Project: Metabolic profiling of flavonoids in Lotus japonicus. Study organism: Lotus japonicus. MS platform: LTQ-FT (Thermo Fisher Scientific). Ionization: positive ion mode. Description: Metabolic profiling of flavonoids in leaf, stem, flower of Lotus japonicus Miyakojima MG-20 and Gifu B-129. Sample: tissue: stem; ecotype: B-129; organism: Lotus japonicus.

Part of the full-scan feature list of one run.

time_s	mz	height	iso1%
433	707.100	1.1e4	-
433	308.000	1.0e4	-
435	249.206	1.2e4	-
435	235.180	1.1e4	-
439	440.176	8.9e3	-
441	249.206	1.3e4	-
443	235.180	1.4e4	-
443	308.000	1.2e4	-
446	309.997	1.1e4	-
449	818.981	3.6e4	36
449	674.130	1.7e4	36
449	609.267	9.7e3	34
450	812.990	2.9e4	29
452	235.180	1.7e4	-
452	249.206	1.3e4	15
453	381.132	1.1e4	15
456	376.038	1.9e4	18
456	308.000	1.4e4	16
457	672.132	1.2e4	-
459	235.180	1.8e4	17
459	676.127	9.0e3	-
462	309.997	1.3e4	16
466	249.206	1.2e4	-
469	308.000	1.2e4	-
469	249.206	1.1e4	-
476	249.206	1.0e4	-
477	309.997	1.0e4	-
495	309.997	1.1e4	-
498	340.124	1.5e4	18
510	308.000	1.2e4	-
510	309.997	9.8e3	-
514	376.038	1.6e4	-
526	376.038	1.4e4	-
530	309.997	1.0e4	12
533	308.000	1.1e4	-
542	376.038	1.5e4	-
547	309.997	8.8e3	-
550	249.206	1.3e4	-
554	235.180	1.1e4	21
554	309.997	1.0e4	-
